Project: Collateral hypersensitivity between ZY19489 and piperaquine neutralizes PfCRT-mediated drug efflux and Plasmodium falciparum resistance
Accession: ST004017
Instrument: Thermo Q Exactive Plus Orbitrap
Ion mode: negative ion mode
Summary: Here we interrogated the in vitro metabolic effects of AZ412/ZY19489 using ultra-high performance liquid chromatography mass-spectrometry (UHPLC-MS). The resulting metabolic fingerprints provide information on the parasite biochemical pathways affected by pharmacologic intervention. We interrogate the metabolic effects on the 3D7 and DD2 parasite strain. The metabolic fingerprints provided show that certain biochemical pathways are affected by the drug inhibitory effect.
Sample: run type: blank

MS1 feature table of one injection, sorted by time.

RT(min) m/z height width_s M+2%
17.27 333.151 1.0e5 12 -
17.28 426.108 5.2e4 9 -
17.28 379.298 4.3e4 8 -
17.29 264.138 1.9e5 9 31
17.29 342.230 1.5e5 12 -
17.29 388.272 5.8e4 11 -
17.29 404.190 5.2e4 10 45
17.29 252.198 5.1e4 10 -
17.29 403.193 4.9e4 10 -
17.30 310.240 1.8e5 8 -
17.33 429.371 1.2e5 14 -
17.33 499.413 9.4e4 9 -
17.34 324.255 9.2e4 8 -
17.35 261.135 9.9e4 8 -
17.36 332.263 2.9e5 14 3
17.36 376.270 2.2e5 13 -
17.36 305.049 1.2e5 71 -
17.36 375.273 1.1e5 12 32
17.36 331.266 7.0e4 14 75
17.36 366.233 6.9e4 14 -
17.37 306.046 1.6e5 73 -
17.37 256.120 7.9e4 8 -
17.37 352.248 6.6e4 14 -
17.39 307.042 9.4e4 73 -
17.39 390.249 6.3e4 9 -
17.39 264.034 5.6e4 69 -
17.39 252.125 4.6e4 7 -
17.40 390.213 5.8e4 7 -
17.41 351.266 1.2e5 9 -
17.41 304.053 5.4e4 74 -
17.45 483.418 7.0e4 7 -
17.46 258.172 1.9e5 12 -
17.46 396.313 4.3e4 9 -
17.49 334.186 1.5e5 7 -
17.49 333.190 7.1e4 7 -
17.50 397.308 2.0e5 13 -
17.50 271.240 1.1e5 9 -
17.50 331.261 9.5e4 10 -
17.51 258.135 2.9e5 7 -
17.52 364.160 6.3e4 7 -
